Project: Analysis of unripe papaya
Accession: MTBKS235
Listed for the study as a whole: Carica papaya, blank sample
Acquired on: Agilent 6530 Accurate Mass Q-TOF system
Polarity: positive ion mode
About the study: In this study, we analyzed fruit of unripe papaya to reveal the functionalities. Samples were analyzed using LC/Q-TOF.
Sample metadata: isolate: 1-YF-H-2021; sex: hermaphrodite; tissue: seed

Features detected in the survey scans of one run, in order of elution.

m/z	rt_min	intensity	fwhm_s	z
270.168	30.26	1.2e3	5	-
427.812	30.32	1.2e3	2	-
228.194	30.33	1.8e3	25	-
270.171	30.33	1.3e3	3	-
534.360	30.36	1.6e3	5	1
270.167	30.36	1.3e3	4	-
240.129	30.37	1.3e3	16	-
267.171	30.40	2.5e3	4	-
130.049	30.40	1.2e3	12	-
427.309	30.41	1.5e3	5	-
172.097	30.41	1.4e3	4	-
403.358	30.43	2.0e3	5	-
270.170	30.43	1.2e3	3	-
304.297	30.45	1.3e3	23	-
111.009	30.47	1.3e3	2	-
427.309	30.55	1.2e3	3	-
172.099	30.57	1.4e3	2	-
529.409	30.58	3.8e3	7	-
616.456	30.59	1.5e3	12	-
279.229	30.61	3.5e3	8	1
316.281	30.63	1.7e3	6	-
199.166	30.64	1.3e3	23	-
207.167	30.66	1.3e3	5	-
107.072	30.68	1.3e3	4	-
427.312	30.71	1.6e3	22	2
172.094	30.72	1.2e3	2	-
228.196	30.72	1.9e3	3	-
366.333	30.73	1.6e3	4	-
230.245	30.76	1.3e3	7	-
441.354	30.78	3.9e3	6	-
337.215	30.78	1.5e3	4	-
207.170	30.79	1.6e3	10	-
219.174	30.79	1.6e3	3	-
111.009	30.81	1.2e3	21	-
270.169	30.84	1.3e3	26	-
172.098	30.84	1.2e3	8	-
441.347	30.84	2.2e3	3	-
258.242	30.86	1.2e3	7	-
397.332	30.86	2.6e3	6	1
358.117	30.87	1.7e3	7	-
172.096	30.87	1.5e3	13	-
379.303	30.87	1.2e3	6	-
471.336	30.88	1.2e3	7	-
328.079	30.89	2.1e3	5	-
59.056	30.90	1.3e3	19	-
279.230	30.92	1.2e3	7	-
528.406	30.92	1.4e3	12	-
441.338	30.92	1.2e3	4	-
258.240	30.93	1.3e3	7	-
335.277	30.97	3.5e3	6	1
427.310	30.97	1.4e3	16	-
270.169	30.98	1.4e3	11	-
499.313	30.98	1.3e3	5	2
405.297	30.98	1.2e3	6	-
441.342	30.98	1.2e3	3	-
372.344	31.00	2.9e3	5	-
309.279	31.00	1.3e3	5	-
391.281	31.01	1.2e3	19	-
327.078	31.03	1.3e3	2	-
107.070	31.06	1.5e3	12	-
264.251	31.06	2.3e3	6	-
261.204	31.06	1.3e3	6	-
441.334	31.07	1.3e3	6	-
193.148	31.09	1.3e3	5	-
127.023	31.12	1.7e3	14	-
171.147	31.14	2.4e3	75	-
270.170	31.15	1.5e3	9	-
528.402	31.15	1.2e3	4	-
117.091	31.16	1.4e3	12	-
317.193	31.18	1.7e3	7	-
528.406	31.18	1.3e3	18	-
484.381	31.18	1.3e3	15	-
435.292	31.19	3.8e3	5	1
466.334	31.19	3.0e3	6	1
419.312	31.19	1.9e3	26	-
405.296	31.19	1.2e3	11	-
457.273	31.19	2.1e3	6	-
473.247	31.19	1.2e3	7	-
493.346	31.21	3.0e3	6	1
155.069	31.21	1.2e3	6	-
257.188	31.21	1.3e3	7	-
59.053	31.22	1.2e3	11	-
285.332	31.24	2.6e3	7	-
235.167	31.25	2.8e3	6	-
410.342	31.27	1.3e3	8	-
249.184	31.27	2.2e3	6	-
261.108	31.28	3.7e3	76	-
396.329	31.29	1.6e3	12	-
59.052	31.31	1.2e3	3	-
312.166	31.32	1.2e3	4	-
158.154	31.33	1.3e3	3	-
427.312	31.36	1.3e3	27	2
270.169	31.38	1.7e3	15	-
332.328	31.41	1.6e3	6	-
295.221	31.41	1.4e3	2	-
419.311	31.47	1.8e3	4	-
261.240	31.47	1.3e3	3	-
471.333	31.50	1.2e3	2	-
172.095	31.52	1.8e3	30	-
396.330	31.54	1.5e3	3	-
295.224	31.56	2.0e3	6	-
230.244	31.57	1.2e3	2	-
399.248	31.59	2.1e3	5	1
419.308	31.60	1.8e3	7	-
261.108	31.62	3.8e3	21	-
270.168	31.62	1.4e3	9	-
130.049	31.64	1.3e3	36	-
419.308	31.65	1.7e3	4	-
261.240	31.67	2.5e3	16	1
228.194	31.67	2.2e3	107	-
279.157	31.67	1.6e3	24	-
193.143	31.69	1.2e3	8	-
453.323	31.71	1.2e3	7	-
344.275	31.71	1.2e3	5	-
172.097	31.75	1.9e3	16	-
270.171	31.76	1.5e3	1	-
419.316	31.77	1.8e3	4	-
452.320	31.77	3.3e3	38	-
391.281	31.78	1.5e3	30	-
284.331	31.79	1.4e3	2	-
172.098	31.80	1.3e3	4	-
59.057	31.80	1.2e3	7	-
330.262	31.80	3.1e3	21	1
294.183	31.80	1.2e3	2	-
270.174	31.80	1.2e3	2	-
279.160	31.84	1.8e3	6	-
240.129	31.84	1.2e3	2	-
261.107	31.84	3.6e3	3	-
130.052	31.86	1.5e3	1	-
284.329	31.86	1.4e3	16	-
374.196	31.86	1.4e3	2	-
449.327	31.87	1.2e3	7	-
172.095	31.87	1.6e3	3	-
230.245	31.87	1.2e3	30	-
279.159	31.89	1.7e3	3	-
261.242	31.89	1.2e3	1	-
261.240	31.92	1.5e3	4	-
149.023	31.95	1.5e3	24	-
130.049	31.95	1.3e3	5	-
164.078	31.96	2.0e3	7	-
130.052	31.96	1.3e3	7	-
59.055	31.97	1.4e3	13	-
207.167	31.99	1.4e3	5	-
207.170	32.00	1.6e3	3	-
185.116	32.02	1.7e3	6	-
290.231	32.02	1.9e3	5	-
416.280	32.04	1.2e3	5	-
172.096	32.05	1.8e3	13	-
207.167	32.05	1.2e3	3	-
353.209	32.06	2.4e3	5	-
112.086	32.07	1.3e3	16	-
59.054	32.07	1.3e3	1	-
355.068	32.10	1.9e3	4	-
391.278	32.10	1.3e3	3	-
149.038	32.11	2.5e3	6	-
411.090	32.11	1.7e3	5	1
299.079	32.11	1.7e3	5	-
223.063	32.12	3.7e3	5	-
281.048	32.12	1.8e3	3	-
427.065	32.12	1.4e3	5	-
298.081	32.12	3.1e3	5	-
167.054	32.12	2.7e3	5	-
207.030	32.12	1.6e3	5	-
420.151	32.13	3.2e3	7	1
361.183	32.13	1.7e3	6	-
355.070	32.14	1.9e3	3	-
381.106	32.14	1.7e3	7	1
401.203	32.14	1.7e3	6	-
281.047	32.14	1.3e3	3	-
375.197	32.16	1.7e3	8	-
59.057	32.16	1.3e3	11	-
551.392	32.16	1.3e3	7	-
273.185	32.17	1.6e3	4	-
270.169	32.19	1.5e3	27	-
193.145	32.19	1.2e3	2	-
240.130	32.21	1.3e3	10	-
172.095	32.22	1.8e3	5	-
117.091	32.25	1.3e3	4	-
59.058	32.28	1.4e3	4	-
149.025	32.31	1.9e3	9	-
378.245	32.33	1.5e3	4	-
361.219	32.33	3.0e3	6	1
383.204	32.33	1.4e3	5	-
164.078	32.33	1.2e3	13	-
392.269	32.34	1.8e3	6	-
427.309	32.34	1.3e3	8	2
130.050	32.37	1.7e3	14	-
505.222	32.37	1.2e3	3	1
507.365	32.38	1.3e3	7	-
172.097	32.38	1.8e3	13	-
563.271	32.38	1.5e3	4	-
420.316	32.41	1.3e3	2	-
468.385	32.42	1.3e3	17	-
284.328	32.44	1.3e3	8	-
485.356	32.47	1.6e3	8	-
270.169	32.47	1.6e3	14	-
205.141	32.47	1.3e3	9	-
270.167	32.55	1.3e3	7	-
57.070	32.55	2.8e3	5	-
206.089	32.55	1.6e3	4	-
278.245	32.56	2.1e3	5	-
226.096	32.58	3.0e3	6	-
278.249	32.58	2.1e3	4	-
343.150	32.59	1.2e3	2	-
452.319	32.59	2.1e3	16	-
297.240	32.60	2.7e3	14	-
284.329	32.62	1.2e3	12	-
228.194	32.63	2.2e3	2	-
463.340	32.63	2.2e3	5	2
228.192	32.63	1.8e3	1	-
297.238	32.65	1.9e3	2	-
151.030	32.65	1.6e3	8	-
284.326	32.65	1.3e3	3	-
449.331	32.65	1.2e3	18	-
579.288	32.66	1.4e3	5	1
171.147	32.66	2.4e3	92	-
59.058	32.67	2.4e3	12	-
121.029	32.67	2.8e3	7	-
341.392	32.68	1.2e3	1	-
424.358	32.68	1.4e3	24	1
118.086	32.69	1.5e3	4	-
679.318	32.69	1.2e3	5	2
130.157	32.73	1.5e3	14	-
441.325	32.75	2.5e3	8	2
228.195	32.75	1.9e3	5	-
240.128	32.75	1.4e3	4	-
420.315	32.76	1.4e3	13	-
172.098	32.76	2.0e3	13	-
193.143	32.76	1.2e3	24	-
130.158	32.77	1.5e3	16	-
321.165	32.77	2.6e3	6	-
368.423	32.81	1.2e3	11	-
172.095	32.82	2.1e3	4	-
420.315	32.82	1.5e3	6	-
297.239	32.82	1.5e3	11	-
117.091	32.83	1.4e3	16	-
240.130	32.83	1.3e3	3	-
261.238	32.83	1.3e3	6	-
427.311	32.84	1.2e3	15	-
301.137	32.85	1.5e3	5	-
270.168	32.85	1.5e3	6	-
273.183	32.86	1.7e3	10	-
441.319	32.86	1.2e3	6	-
240.131	32.87	1.3e3	4	-
158.081	32.88	1.2e3	14	-
172.098	32.89	2.0e3	5	-
452.320	32.90	2.2e3	36	-
130.053	32.91	1.5e3	3	-
475.297	32.96	3.6e3	7	1
130.049	32.96	1.6e3	9	-
776.567	32.96	1.2e3	7	-
205.137	32.97	1.3e3	2	-
492.321	32.97	3.4e3	6	-
506.337	32.97	1.5e3	6	1
493.332	32.98	1.7e3	6	-
270.168	32.99	1.7e3	8	-
427.310	32.99	1.2e3	4	-
172.096	33.00	1.9e3	9	-
324.286	33.01	2.6e3	6	-
722.336	33.02	2.0e3	4	2
337.215	33.04	2.6e3	6	-
228.195	33.04	2.8e3	17	-
432.308	33.04	1.7e3	6	-
459.317	33.05	1.4e3	5	-
230.245	33.05	1.3e3	54	-
270.169	33.06	1.5e3	3	-
405.297	33.07	1.2e3	20	-
117.090	33.10	1.2e3	4	-
732.542	33.11	1.5e3	7	1
228.199	33.11	2.4e3	1	-
427.309	33.13	1.2e3	12	-
405.295	33.15	1.3e3	1	-
205.137	33.16	1.2e3	3	-
228.194	33.18	2.5e3	4	-
270.169	33.19	1.7e3	18	-
366.298	33.19	1.4e3	2	-
130.049	33.20	1.5e3	24	-
688.514	33.21	1.9e3	8	-
205.132	33.21	1.2e3	2	-
449.332	33.21	1.2e3	11	-
117.091	33.24	1.2e3	10	-
449.326	33.24	1.5e3	2	-
368.422	33.28	1.9e3	30	-
103.955	33.28	1.3e3	10	-
172.131	33.29	1.9e3	8	-
114.090	33.30	2.0e3	24	-
428.253	33.30	1.4e3	1	-
392.180	33.31	2.2e3	5	1
452.319	33.31	1.8e3	8	-
368.420	33.31	1.6e3	4	-
408.154	33.31	1.3e3	4	-
765.353	33.33	2.2e3	3	-
644.488	33.36	2.4e3	7	1
240.132	33.36	1.5e3	3	-
441.309	33.37	1.2e3	2	-
117.091	33.38	1.3e3	9	-
130.054	33.39	1.3e3	1	-
59.054	33.40	1.5e3	2	-
193.143	33.43	1.3e3	15	-
205.138	33.43	1.3e3	9	-
172.100	33.45	1.8e3	3	-
600.464	33.47	3.2e3	8	1
449.330	33.48	1.2e3	19	-
405.297	33.48	1.3e3	19	-
228.195	33.50	2.9e3	20	-
300.990	33.50	3.2e3	7	1
130.050	33.51	1.7e3	13	-
270.169	33.52	1.7e3	12	-
172.096	33.52	2.3e3	28	-
242.246	33.53	2.3e3	5	-
240.128	33.53	1.4e3	2	-
424.358	33.54	1.3e3	15	-
441.304	33.56	1.3e3	8	-
270.168	33.57	1.7e3	23	-
400.164	33.59	1.9e3	6	-
556.438	33.60	4.0e3	7	1
254.246	33.60	2.6e3	8	-
808.876	33.60	1.5e3	4	-
386.149	33.60	1.3e3	3	-
254.244	33.61	2.7e3	3	-
193.141	33.61	1.2e3	4	-
808.371	33.62	1.4e3	5	-
344.315	33.62	1.3e3	3	-
155.150	33.63	1.3e3	2	-
226.179	33.63	1.2e3	13	-
405.297	33.63	1.4e3	17	-
344.310	33.64	1.3e3	8	-
117.091	33.68	1.5e3	26	-
464.356	33.68	1.4e3	8	-
275.250	33.68	1.3e3	2	-
112.085	33.69	1.3e3	11	-
336.308	33.70	2.8e3	11	1
513.413	33.71	1.4e3	3	-
240.129	33.72	1.4e3	9	-
452.320	33.72	2.1e3	29	-
319.282	33.72	1.2e3	12	-
319.279	33.73	1.4e3	4	-
420.316	33.75	3.3e3	34	-
59.058	33.75	2.2e3	20	-
244.188	33.75	1.2e3	22	-
441.303	33.76	1.4e3	9	-
418.297	33.76	1.3e3	7	-
107.070	33.77	2.4e3	12	-
337.214	33.78	3.7e3	6	-
205.141	33.79	1.3e3	6	-
450.353	33.79	1.7e3	46	1
240.135	33.80	1.2e3	4	-
163.036	33.80	1.3e3	4	-
293.175	33.81	2.5e3	7	-
427.310	33.83	1.3e3	1	-
280.162	33.83	1.3e3	13	-
130.050	33.83	1.6e3	16	-
275.255	33.84	1.8e3	15	-
122.095	33.84	1.4e3	38	-
226.178	33.85	1.2e3	10	-
130.050	33.86	1.5e3	18	-
469.389	33.86	1.9e3	7	-
369.124	33.87	1.6e3	6	-
405.298	33.87	1.4e3	5	-
244.190	33.87	1.2e3	7	-
240.132	33.89	1.5e3	4	-
441.307	33.90	1.5e3	2	-
228.198	33.91	2.6e3	4	-
228.195	33.91	2.9e3	20	-
287.222	33.91	2.5e3	4	-
312.360	33.92	3.8e3	35	1
172.097	33.92	1.9e3	1	-
449.328	33.92	1.3e3	2	-
340.394	33.93	2.2e3	2	-
287.221	33.94	1.7e3	3	-
405.293	33.95	1.7e3	5	-
171.147	33.95	3.0e3	76	-
259.155	33.96	2.2e3	5	-
449.318	33.96	1.2e3	3	-
448.290	33.96	2.0e3	3	-
273.094	33.96	1.7e3	5	-
139.002	33.96	1.6e3	6	-
185.082	33.97	2.3e3	6	-
452.322	33.97	1.9e3	9	-
447.269	33.97	1.7e3	5	-
157.011	33.97	1.4e3	3	-
462.288	33.97	1.4e3	3	-
827.434	33.97	1.2e3	3	-
59.059	33.97	2.9e3	7	-
129.018	33.97	2.1e3	5	-
244.187	33.98	1.3e3	2	-
240.130	33.99	1.3e3	8	-
228.201	33.99	2.2e3	3	-
448.295	33.99	1.9e3	2	-
449.325	33.99	1.3e3	6	-
103.955	33.99	1.3e3	5	-
493.349	34.00	1.3e3	14	-
228.193	34.03	2.6e3	11	-
290.239	34.03	2.0e3	7	-
320.280	34.04	2.0e3	3	-
405.293	34.05	1.4e3	6	-
364.318	34.05	1.2e3	3	-
171.145	34.06	3.8e3	19	-
270.167	34.06	1.3e3	6	-
381.337	34.07	3.1e3	6	-
